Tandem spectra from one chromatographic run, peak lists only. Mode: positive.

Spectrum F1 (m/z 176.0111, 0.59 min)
125.003 999
106.992 980
116.976 754
97.008 704
148.018 412
78.997 263
130.008 108
134.986 83
120.024 78
152.998 76
88.981 70
72.986 66
97.969 63
176.014 60
143.013 46
63.002 45
86.019 36
158.002 34
113.963 30
131.974 27
171.034 24
149.022 20

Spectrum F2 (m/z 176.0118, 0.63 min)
125.002 999
106.992 946
116.976 787
97.008 590
148.018 418
78.997 280
120.023 98
176.013 94
130.008 92
158.003 76
72.986 74
152.998 72
88.981 54
63.002 49
134.987 46
110.009 46
97.969 38
143.013 37
139.018 32
128.018 29
171.034 29
149.022 27

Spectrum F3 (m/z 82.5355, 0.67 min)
80.034 999
71.029 477
81.034 198
78.032 130
58.997 70
72.026 70
47.013 46
77.008 41

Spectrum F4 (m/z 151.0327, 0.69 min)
86.993 999
105.004 595
68.982 428
114.987 268
123.014 260
82.014 188
110.009 179
132.998 172
128.019 160
146.030 124
100.024 113
87.994 107
88.990 83
106.005 70
118.035 66
66.019 52
69.983 48
70.980 42
107.001 40
115.989 32
124.015 28
125.012 27

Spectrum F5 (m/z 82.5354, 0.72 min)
80.034 999
71.029 206
81.033 108
53.002 94
72.027 55
59.048 49
81.016 41
77.006 40
78.035 37

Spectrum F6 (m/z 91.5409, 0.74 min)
80.034 999
71.029 310
89.039 228
56.964 61
81.033 60
87.042 40
58.997 37
77.008 36
62.981 21

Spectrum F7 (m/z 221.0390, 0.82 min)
80.948 999
82.944 560
84.081 560
176.127 476
58.065 465
102.054 374
130.087 339
181.007 302
96.922 263
205.069 229
160.097 173
144.104 167
120.025 148
125.022 126
177.124 126
97.007 124
132.024 122
73.029 118
205.054 115
90.975 110
120.988 100
57.034 98

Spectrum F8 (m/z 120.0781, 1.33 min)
103.054 999
120.080 757
91.054 230
93.070 151
58.065 102
97.008 91
79.020 81
77.038 77
104.057 55
102.013 55
97.027 43
118.065 43
53.038 42
72.081 36
92.059 36
118.037 33
79.053 30
56.964 28
59.072 24
105.046 23
55.053 22
88.023 21

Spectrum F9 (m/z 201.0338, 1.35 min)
147.117 999
81.070 680
69.033 579
125.002 548
85.028 487
69.070 476
119.085 473
145.102 437
133.101 401
106.992 383
161.133 355
105.070 351
109.101 334
160.124 276
116.977 267
148.019 265
121.101 248
112.005 247
97.969 232
99.007 230
176.013 227
91.053 212

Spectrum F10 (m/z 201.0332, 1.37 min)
147.116 999
105.069 589
125.002 585
81.070 461
69.033 411
119.086 366
145.101 353
85.029 331
133.101 330
69.070 295
106.992 291
160.124 265
116.976 240
99.008 237
161.135 225
158.002 218
91.055 217
176.015 214
131.084 186
83.049 178
146.961 135
128.951 126

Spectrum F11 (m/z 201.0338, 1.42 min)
147.116 999
105.069 849
69.033 832
125.003 639
69.069 599
116.976 591
81.070 570
133.101 537
106.991 483
119.085 483
161.131 483
145.100 471
85.029 424
91.054 386
93.070 371
148.018 301
99.007 264
160.125 246
121.101 245
97.009 221
95.085 220
131.085 220

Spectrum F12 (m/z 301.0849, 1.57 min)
259.167 999
301.089 950
261.057 452
253.050 286
167.013 201
263.017 152
189.035 143
145.008 135
260.171 132
149.001 121
254.056 118
171.023 103
259.043 101
286.104 97
267.008 91
97.007 89
197.037 87
281.025 85
187.018 83
265.012 80
130.992 75
283.075 70

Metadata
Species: Taonia atomaria
Acquired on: LCMS q-TOF
Material: thallus surface
Extract: methanol surface dip (5 s)
Study: Taonia atomaria intrathallE project LCMS pos
